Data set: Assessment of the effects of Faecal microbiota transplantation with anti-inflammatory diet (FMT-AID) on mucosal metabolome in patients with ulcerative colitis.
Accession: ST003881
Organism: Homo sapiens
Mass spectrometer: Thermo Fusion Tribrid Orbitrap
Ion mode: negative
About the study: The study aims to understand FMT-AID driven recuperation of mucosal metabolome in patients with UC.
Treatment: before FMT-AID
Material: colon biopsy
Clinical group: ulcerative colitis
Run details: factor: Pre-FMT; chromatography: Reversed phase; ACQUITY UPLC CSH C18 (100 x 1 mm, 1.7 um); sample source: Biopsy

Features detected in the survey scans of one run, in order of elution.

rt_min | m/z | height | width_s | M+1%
2.92 | 709.1116 | 2.3e4 | 41 | -
2.92 | 665.0630 | 2.2e4 | 38 | -
2.92 | 227.9049 | 2.1e4 | 10 | -
2.92 | 188.0176 | 2.0e4 | 9 | -
2.92 | 272.0001 | 1.9e4 | 36 | -
2.92 | 222.9893 | 1.8e4 | 9 | -
2.92 | 202.9650 | 1.8e4 | 9 | -
2.92 | 67.9056 | 1.7e4 | 33 | -
2.92 | 649.0916 | 1.6e4 | 28 | -
2.92 | 345.1420 | 1.3e4 | 10 | -
2.92 | 243.9682 | 1.1e4 | 7 | -
2.95 | 404.1792 | 7.1e4 | 24 | -
2.95 | 67.9050 | 3.9e4 | 40 | -
2.95 | 142.9961 | 3.1e4 | 110 | -
2.95 | 285.0731 | 1.5e4 | 40 | -
2.95 | 677.0918 | 1.4e4 | 33 | -
2.95 | 338.0669 | 1.4e4 | 38 | -
2.95 | 165.0556 | 1.1e4 | 15 | -
2.98 | 88.9880 | 5.3e4 | 73 | -
2.98 | 303.0837 | 5.2e4 | 52 | -
2.98 | 317.8307 | 2.5e4 | 111 | -
2.98 | 711.0714 | 1.9e4 | 33 | -
2.98 | 146.9828 | 1.4e4 | 92 | -
2.98 | 221.9028 | 1.3e4 | 80 | -
2.98 | 241.0120 | 1.2e4 | 10 | -
3.01 | 664.0573 | 6.0e4 | 41 | -
3.01 | 655.1100 | 5.1e4 | 41 | 24
3.01 | 203.9364 | 2.2e4 | 103 | -
3.01 | 173.0067 | 2.0e4 | 103 | -
3.01 | 157.8721 | 1.8e4 | 29 | -
3.01 | 306.0769 | 1.8e4 | 41 | -
3.01 | 199.0724 | 1.7e4 | 17 | -
3.01 | 126.8809 | 1.1e4 | 12 | -
3.04 | 613.1527 | 2.5e4 | 40 | -
3.04 | 732.0450 | 1.6e4 | 35 | -
3.04 | 125.0355 | 1.2e4 | 7 | -
3.04 | 325.0656 | 1.1e4 | 31 | -
3.07 | 311.8337 | 2.1e4 | 92 | -
3.07 | 157.9311 | 1.3e4 | 57 | -
3.07 | 301.8266 | 1.2e4 | 16 | -
3.09 | 105.0192 | 1.1e5 | 99 | -
3.09 | 197.9023 | 1.0e5 | 94 | -
3.09 | 391.9009 | 3.7e4 | 95 | -
3.09 | 232.0041 | 1.6e4 | 9 | -
3.09 | 191.9316 | 1.1e4 | 45 | -
3.09 | 269.8453 | 1.0e4 | 15 | -
3.09 | 379.8212 | 1.0e4 | 24 | -
3.12 | 260.9165 | 3.3e4 | 90 | -
3.12 | 390.9819 | 1.6e4 | 89 | -
3.12 | 291.8838 | 1.3e4 | 76 | -
3.12 | 127.0399 | 1.1e4 | 40 | -
3.15 | 174.9263 | 2.3e4 | 118 | -
3.15 | 375.8440 | 2.2e4 | 82 | -
3.15 | 204.9667 | 1.2e4 | 36 | -
3.15 | 174.0019 | 1.1e4 | 31 | -
3.15 | 238.8914 | 1.1e4 | 9 | -
3.18 | 196.8852 | 9.8e4 | 140 | -
3.18 | 198.9363 | 4.8e4 | 95 | -
3.18 | 219.0775 | 2.6e4 | 9 | -
3.18 | 236.9266 | 2.6e4 | 94 | -
3.18 | 130.9364 | 1.9e4 | 115 | -
3.18 | 286.0254 | 1.6e4 | 26 | -
3.18 | 237.8883 | 1.4e4 | 87 | -
3.21 | 179.9362 | 4.1e4 | 95 | -
3.21 | 178.9777 | 4.0e4 | 129 | -
3.21 | 264.8726 | 2.0e4 | 83 | -
3.21 | 130.9835 | 1.6e4 | 89 | -
3.21 | 112.9872 | 1.4e4 | 34 | -
3.24 | 119.9074 | 9.0e4 | 90 | -
3.24 | 277.8769 | 2.9e4 | 90 | -
3.24 | 232.9445 | 2.5e4 | 104 | -
3.24 | 170.8707 | 2.0e4 | 87 | -
3.24 | 156.9157 | 1.6e4 | 71 | -
3.24 | 190.0720 | 1.5e4 | 21 | -
3.24 | 218.0669 | 1.4e4 | 23 | -
3.24 | 422.0881 | 1.4e4 | 56 | -
3.24 | 343.8675 | 1.4e4 | 61 | -
3.27 | 129.9362 | 1.7e5 | 120 | -
3.27 | 157.0117 | 6.4e4 | 108 | -
3.27 | 163.9412 | 4.6e4 | 97 | -
3.27 | 309.8703 | 4.6e4 | 87 | -
3.27 | 289.8858 | 2.1e4 | 90 | -
3.27 | 330.8995 | 1.1e4 | 21 | -
3.27 | 235.9191 | 1.1e4 | 36 | -
3.27 | 165.0556 | 1.1e4 | 31 | -
3.30 | 98.9558 | 6.0e4 | 171 | -
3.30 | 157.8722 | 2.9e4 | 19 | -
3.30 | 187.8736 | 2.5e4 | 28 | -
3.30 | 217.0830 | 2.0e4 | 12 | -
3.30 | 283.9139 | 1.1e4 | 71 | -
3.30 | 132.9000 | 1.0e4 | 38 | -
3.33 | 202.9157 | 1.7e4 | 89 | -
3.33 | 164.8360 | 1.6e4 | 89 | -
3.35 | 162.8933 | 4.7e4 | 131 | -
3.35 | 216.9094 | 3.9e4 | 110 | -
3.35 | 160.8926 | 3.1e4 | 131 | -
3.35 | 340.9934 | 1.6e4 | 134 | -
3.35 | 161.9255 | 1.4e4 | 44 | -
3.38 | 241.8826 | 1.5e5 | 90 | -
3.38 | 227.0674 | 5.2e4 | 14 | -
3.38 | 184.9159 | 4.3e4 | 119 | -
3.38 | 263.0443 | 2.9e4 | 12 | -
3.38 | 240.8716 | 2.4e4 | 59 | -
3.38 | 290.0632 | 2.1e4 | 12 | -
3.38 | 198.8853 | 1.5e4 | 83 | -
3.41 | 144.0665 | 1.8e5 | 14 | -
3.41 | 217.8655 | 1.1e5 | 89 | -
3.41 | 273.0731 | 1.0e5 | 14 | -
3.41 | 192.9288 | 8.7e4 | 95 | -
3.41 | 360.9712 | 8.0e4 | 108 | -
3.41 | 134.8647 | 4.1e4 | 95 | -
3.41 | 146.9232 | 3.9e4 | 99 | -
3.41 | 254.9171 | 3.5e4 | 68 | -
3.41 | 231.8713 | 3.2e4 | 89 | -
3.41 | 356.8310 | 2.7e4 | 87 | -
3.41 | 257.9138 | 2.7e4 | 90 | -
3.41 | 299.8414 | 1.4e4 | 56 | -
3.41 | 361.8726 | 1.4e4 | 52 | -
3.41 | 437.9063 | 1.4e4 | 90 | -
3.41 | 164.8974 | 1.3e4 | 73 | -
3.41 | 241.8997 | 1.2e4 | 71 | -
3.41 | 177.8446 | 1.1e4 | 19 | -
3.44 | 123.9463 | 4.5e4 | 108 | -
3.44 | 112.9991 | 3.4e4 | 338 | -
3.44 | 185.8750 | 3.0e4 | 85 | -
3.44 | 384.9359 | 1.6e4 | 44 | -
3.44 | 92.9279 | 1.6e4 | 92 | -
3.44 | 220.9087 | 1.5e4 | 50 | -
3.44 | 209.9189 | 1.0e4 | 17 | -
3.47 | 207.8367 | 1.4e5 | 59 | -
3.47 | 101.9411 | 6.6e4 | 95 | -
3.47 | 230.8431 | 5.9e4 | 49 | -
3.47 | 307.8563 | 5.1e4 | 89 | -
3.47 | 205.9358 | 4.8e4 | 97 | -
3.47 | 316.9482 | 4.0e4 | 78 | -
3.47 | 223.8488 | 2.4e4 | 82 | -
3.47 | 439.8889 | 2.0e4 | 73 | -
3.47 | 148.8793 | 1.8e4 | 49 | -
3.47 | 244.8581 | 1.7e4 | 44 | -
3.47 | 202.8481 | 1.5e4 | 49 | -
3.47 | 428.9586 | 1.5e4 | 52 | -
3.47 | 180.9124 | 1.4e4 | 87 | -
3.47 | 231.8806 | 1.3e4 | 52 | -
3.47 | 161.8497 | 1.2e4 | 12 | -
3.47 | 264.8821 | 1.2e4 | 30 | -
3.47 | 246.8552 | 1.2e4 | 16 | -
3.47 | 377.8440 | 1.0e4 | 18 | -
3.50 | 215.8685 | 1.9e5 | 59 | -
3.50 | 102.9487 | 5.1e4 | 90 | -
3.50 | 291.8653 | 4.6e4 | 89 | -
3.50 | 339.9926 | 4.2e4 | 138 | -
3.50 | 420.8417 | 3.2e4 | 85 | -
3.50 | 290.8542 | 2.6e4 | 85 | -
3.50 | 365.8837 | 2.3e4 | 89 | -
3.50 | 169.8335 | 1.9e4 | 54 | -
3.50 | 158.8930 | 1.9e4 | 136 | -
3.50 | 182.8966 | 1.8e4 | 83 | -
3.50 | 213.8877 | 1.6e4 | 82 | -
3.50 | 120.0123 | 1.4e4 | 9 | -
3.50 | 488.8295 | 1.2e4 | 18 | -
3.50 | 343.9064 | 1.1e4 | 38 | -
3.53 | 205.8396 | 1.4e5 | 57 | -
3.53 | 368.9999 | 8.7e4 | 173 | -
3.53 | 160.8419 | 6.0e4 | 97 | -
3.53 | 220.8142 | 4.6e4 | 56 | -
3.53 | 125.8730 | 4.1e4 | 89 | -
3.53 | 122.8940 | 2.9e4 | 101 | -
3.53 | 221.8517 | 2.4e4 | 52 | -
3.53 | 424.8186 | 2.2e4 | 82 | -
3.53 | 166.9242 | 2.0e4 | 102 | -
3.53 | 208.9316 | 1.8e4 | 90 | -
3.53 | 219.8627 | 1.7e4 | 56 | -
3.53 | 232.9351 | 1.4e4 | 95 | -
3.53 | 294.9536 | 1.3e4 | 28 | -
3.53 | 233.1548 | 1.3e4 | 90 | -
3.53 | 252.9036 | 1.3e4 | 38 | -
3.53 | 377.8578 | 1.3e4 | 57 | -
3.53 | 212.8769 | 1.2e4 | 33 | -
3.53 | 213.8731 | 1.2e4 | 11 | -
3.53 | 138.0559 | 1.1e4 | 41 | -
3.53 | 342.8252 | 1.1e4 | 19 | -
3.53 | 316.8747 | 1.0e4 | 21 | -
3.56 | 225.8973 | 2.2e5 | 94 | -
3.56 | 186.9036 | 2.2e5 | 61 | -
3.56 | 163.8972 | 1.1e5 | 90 | -
3.56 | 228.8460 | 9.4e4 | 45 | -
3.56 | 229.8743 | 9.1e4 | 90 | -
3.56 | 227.8944 | 6.2e4 | 94 | -
3.56 | 238.8748 | 5.3e4 | 54 | -
3.56 | 218.8171 | 4.9e4 | 52 | -
3.56 | 165.8942 | 3.7e4 | 92 | -
3.56 | 375.8783 | 3.2e4 | 82 | -
3.56 | 121.9044 | 3.1e4 | 90 | -
3.56 | 329.8388 | 2.5e4 | 89 | -
3.56 | 187.8736 | 2.2e4 | 21 | -
3.56 | 394.8913 | 2.1e4 | 57 | -
3.56 | 275.9063 | 1.9e4 | 90 | -
3.56 | 105.9358 | 1.9e4 | 101 | -
3.56 | 189.8707 | 1.8e4 | 89 | -
3.56 | 241.8235 | 1.6e4 | 33 | -
3.56 | 183.9130 | 1.6e4 | 94 | -
3.56 | 402.0114 | 1.4e4 | 68 | -
3.56 | 259.9339 | 1.2e4 | 33 | -
3.59 | 285.9088 | 2.2e5 | 96 | -
3.59 | 280.8256 | 8.6e4 | 64 | -
3.59 | 132.8677 | 7.9e4 | 95 | -
3.59 | 275.8799 | 7.7e4 | 92 | -
3.59 | 371.9014 | 7.5e4 | 83 | -
3.59 | 335.8913 | 6.2e4 | 90 | -
3.59 | 180.8995 | 5.2e4 | 94 | -
3.59 | 209.8337 | 4.1e4 | 56 | -
3.59 | 88.0039 | 3.4e4 | 415 | -
3.59 | 275.9188 | 3.3e4 | 89 | -
3.59 | 127.8701 | 2.5e4 | 89 | -
3.59 | 359.8529 | 2.0e4 | 87 | -
3.59 | 421.8840 | 1.6e4 | 78 | -
3.59 | 443.8660 | 1.5e4 | 57 | -
3.59 | 490.8181 | 1.5e4 | 90 | -
3.59 | 178.9489 | 1.4e4 | 80 | -
3.59 | 222.8114 | 1.4e4 | 49 | -
3.59 | 144.9431 | 1.3e4 | 45 | -
3.59 | 164.0352 | 1.3e4 | 70 | -
3.59 | 292.9091 | 1.2e4 | 62 | -
3.59 | 235.9333 | 1.2e4 | 26 | -
3.62 | 146.9385 | 1.9e5 | 92 | -
3.62 | 164.9474 | 1.3e5 | 115 | -
3.62 | 155.8740 | 1.2e5 | 57 | -
3.62 | 219.8454 | 9.4e4 | 89 | -
3.62 | 265.8511 | 9.4e4 | 89 | -
3.62 | 184.9856 | 9.3e4 | 106 | -
3.62 | 186.9294 | 8.5e4 | 94 | -
3.62 | 352.8540 | 6.8e4 | 90 | -
3.62 | 236.9296 | 5.7e4 | 97 | -
3.62 | 135.9019 | 5.3e4 | 101 | -
3.62 | 307.8908 | 5.1e4 | 89 | -
3.62 | 210.8799 | 3.4e4 | 54 | -
3.62 | 587.0308 | 3.3e4 | 75 | -
3.62 | 199.8994 | 2.9e4 | 90 | -
3.62 | 237.9304 | 2.5e4 | 99 | -
3.62 | 200.8510 | 2.5e4 | 54 | -
3.62 | 187.9037 | 2.3e4 | 50 | -
3.62 | 142.9531 | 2.0e4 | 52 | -
3.62 | 237.9078 | 2.0e4 | 94 | -
3.62 | 378.9189 | 1.9e4 | 78 | -
3.62 | 251.8524 | 1.7e4 | 38 | -
3.62 | 536.8234 | 1.6e4 | 85 | -
3.62 | 151.0259 | 1.4e4 | 24 | -
3.62 | 256.8934 | 1.4e4 | 49 | -
3.62 | 269.8453 | 1.3e4 | 23 | -
3.62 | 237.8976 | 1.2e4 | 43 | -
3.62 | 223.8396 | 1.1e4 | 23 | -
3.62 | 279.8569 | 1.1e4 | 24 | -
3.62 | 309.1022 | 1.1e4 | 12 | -
3.65 | 176.8748 | 8.2e4 | 54 | -
3.65 | 258.9161 | 7.6e4 | 87 | -
3.65 | 221.8425 | 6.0e4 | 89 | -
3.65 | 157.8722 | 4.7e4 | 35 | -
3.65 | 288.8575 | 4.0e4 | 54 | -
3.65 | 226.9181 | 3.7e4 | 106 | -
3.65 | 178.8718 | 2.3e4 | 54 | -
3.65 | 248.9001 | 2.2e4 | 87 | -
3.65 | 188.9330 | 2.1e4 | 85 | -
3.65 | 161.8939 | 1.9e4 | 127 | -
3.65 | 137.8989 | 1.6e4 | 99 | -
3.65 | 159.8693 | 1.6e4 | 50 | -
3.65 | 172.8678 | 1.4e4 | 76 | -
3.65 | 126.8809 | 1.2e4 | 37 | -
3.65 | 114.9898 | 1.1e4 | 16 | -
3.65 | 197.8898 | 1.1e4 | 26 | -
3.68 | 237.0915 | 1.5e5 | 9 | -
3.68 | 303.9138 | 9.6e4 | 90 | -
3.68 | 267.8482 | 5.8e4 | 87 | -
3.68 | 178.8803 | 4.5e4 | 45 | -
3.68 | 310.9313 | 3.6e4 | 82 | -
3.68 | 213.0380 | 3.3e4 | 9 | -
3.68 | 89.0257 | 3.3e4 | 61 | -
3.68 | 159.8938 | 3.1e4 | 113 | -
3.68 | 328.9040 | 2.3e4 | 83 | -
3.68 | 188.8876 | 1.6e4 | 110 | -
3.68 | 206.9677 | 1.6e4 | 73 | -
3.68 | 127.0400 | 1.6e4 | 28 | -
3.68 | 254.9265 | 1.5e4 | 78 | -
3.68 | 232.9148 | 1.5e4 | 71 | -
3.68 | 126.0195 | 1.3e4 | 115 | -
3.68 | 144.0454 | 1.3e4 | 95 | -
3.68 | 174.0019 | 1.2e4 | 14 | -
3.70 | 134.0471 | 9.6e4 | 17 | -
3.70 | 183.8482 | 4.7e4 | 57 | -
3.70 | 326.9037 | 4.3e4 | 82 | -
3.70 | 104.9538 | 4.3e4 | 115 | -
3.70 | 242.8518 | 3.7e4 | 61 | -
3.70 | 411.0123 | 2.2e4 | 9 | -
3.70 | 189.9315 | 2.2e4 | 106 | -
3.70 | 184.8896 | 1.3e4 | 99 | -
3.70 | 96.9616 | 1.3e4 | 30 | -
3.70 | 191.9318 | 1.2e4 | 25 | -
3.70 | 204.9666 | 1.1e4 | 14 | -
3.73 | 302.0663 | 1.1e5 | 10 | -
3.73 | 180.9730 | 7.2e4 | 97 | -
3.73 | 329.0854 | 6.3e4 | 10 | -
3.73 | 304.0634 | 3.2e4 | 9 | -
3.73 | 617.9602 | 2.2e4 | 110 | -
3.73 | 238.9317 | 1.9e4 | 82 | -
3.73 | 164.8954 | 1.9e4 | 148 | -
3.73 | 266.0897 | 1.8e4 | 9 | -
3.73 | 112.9874 | 1.3e4 | 25 | -
3.73 | 223.9023 | 1.3e4 | 56 | -
3.73 | 206.8545 | 1.1e4 | 25 | -
3.73 | 296.9996 | 1.1e4 | 26 | -
3.76 | 384.0989 | 2.5e4 | 10 | -
3.76 | 320.8866 | 1.5e4 | 68 | -
3.76 | 210.8673 | 1.4e4 | 49 | -
3.76 | 170.0458 | 1.2e4 | 47 | -
3.79 | 142.9137 | 1.8e5 | 57 | -
3.79 | 246.8866 | 2.3e4 | 113 | -
3.79 | 136.9097 | 2.2e4 | 90 | -
3.79 | 143.9351 | 1.9e4 | 106 | -
3.79 | 544.2381 | 1.9e4 | 19 | -
3.79 | 304.0344 | 1.8e4 | 19 | -
3.79 | 193.8770 | 1.5e4 | 37 | -
3.79 | 609.0757 | 1.3e4 | 10 | -
3.79 | 96.9617 | 1.2e4 | 14 | -
3.82 | 102.9567 | 1.3e5 | 134 | -
3.82 | 233.9309 | 9.2e4 | 94 | -
3.82 | 206.9727 | 2.6e4 | 122 | -
3.82 | 105.9603 | 2.3e4 | 71 | -
3.82 | 240.9029 | 2.3e4 | 90 | -
3.82 | 102.9333 | 1.7e4 | 33 | -
3.82 | 282.8226 | 1.7e4 | 61 | -
3.82 | 588.0760 | 1.5e4 | 28 | -
3.82 | 327.8595 | 1.2e4 | 69 | -
3.82 | 524.9398 | 1.2e4 | 23 | -
3.82 | 158.9009 | 1.1e4 | 30 | -
3.82 | 162.9336 | 1.1e4 | 23 | -
3.82 | 184.9091 | 1.0e4 | 28 | -
3.85 | 278.8286 | 1.3e5 | 56 | -
3.85 | 242.9436 | 1.0e5 | 92 | -
3.85 | 157.9008 | 9.9e4 | 57 | -
3.85 | 248.9606 | 8.8e4 | 80 | -
3.85 | 353.8964 | 5.0e4 | 89 | -
3.85 | 160.0614 | 3.2e4 | 12 | -
3.85 | 199.8811 | 2.8e4 | 37 | -
3.85 | 307.0341 | 2.5e4 | 47 | -
3.85 | 301.8347 | 2.4e4 | 38 | -
3.85 | 384.0332 | 2.2e4 | 45 | -
3.85 | 628.0571 | 1.9e4 | 59 | -
3.85 | 143.9139 | 1.9e4 | 62 | -
3.85 | 148.9187 | 1.7e4 | 92 | -
3.85 | 446.9659 | 1.5e4 | 38 | -
3.85 | 535.0379 | 1.5e4 | 31 | -
3.85 | 415.0279 | 1.5e4 | 9 | -
3.88 | 369.0222 | 7.7e4 | 24 | -
3.88 | 303.0554 | 6.5e4 | 9 | -
3.88 | 426.0228 | 3.5e4 | 110 | -
3.88 | 185.8453 | 2.9e4 | 59 | -
3.88 | 414.0438 | 2.4e4 | 35 | -
3.88 | 180.8785 | 1.8e4 | 77 | -
3.88 | 248.9038 | 1.7e4 | 77 | -
3.88 | 445.0078 | 1.7e4 | 16 | -
3.88 | 187.1087 | 1.4e4 | 7 | -
3.88 | 286.9081 | 1.3e4 | 80 | -
3.91 | 489.2323 | 3.8e4 | 14 | -
3.91 | 237.0882 | 1.6e4 | 11 | -
3.91 | 445.9574 | 1.5e4 | 17 | -
3.91 | 558.3265 | 1.5e4 | 12 | -
3.94 | 317.0997 | 5.4e4 | 16 | -
3.94 | 393.0204 | 3.9e4 | 12 | -
3.94 | 471.0367 | 3.9e4 | 12 | -
3.94 | 501.9665 | 2.3e4 | 11 | -
3.94 | 348.0378 | 1.2e4 | 14 | -
3.97 | 365.0509 | 2.4e5 | 9 | -
3.97 | 403.0491 | 2.3e5 | 11 | -
3.97 | 325.0327 | 2.2e5 | 11 | 11
3.97 | 571.1323 | 2.0e5 | 5 | -
3.97 | 451.1216 | 1.5e5 | 12 | -
3.97 | 413.0051 | 1.1e5 | 9 | -
3.97 | 366.9993 | 1.1e5 | 9 | -
3.97 | 397.0322 | 1.1e5 | 9 | -
3.97 | 387.0237 | 1.0e5 | 11 | -
3.97 | 182.0459 | 9.8e4 | 9 | -
3.97 | 352.0518 | 9.5e4 | 11 | -
3.97 | 625.1252 | 8.8e4 | 7 | -
3.97 | 479.9843 | 7.4e4 | 11 | 24
3.97 | 401.9680 | 6.1e4 | 7 | -
3.97 | 351.0356 | 5.9e4 | 7 | -
3.97 | 461.9793 | 5.7e4 | 11 | -
3.97 | 406.9920 | 5.4e4 | 11 | -
3.97 | 357.1059 | 5.0e4 | 7 | -
3.97 | 415.0049 | 4.9e4 | 11 | -
3.97 | 66.7682 | 4.6e4 | 7 | -
3.97 | 391.9392 | 4.5e4 | 11 | -
3.97 | 387.0330 | 4.4e4 | 11 | -
3.97 | 343.0900 | 3.8e4 | 7 | -
3.97 | 441.0928 | 3.3e4 | 7 | -
3.97 | 147.0662 | 2.5e4 | 14 | -
3.97 | 293.0705 | 2.5e4 | 7 | -
3.97 | 403.9652 | 2.0e4 | 7 | -
3.97 | 256.9553 | 1.8e4 | 111 | -
3.97 | 428.9868 | 1.5e4 | 7 | -
4.00 | 267.0656 | 2.2e5 | 9 | -
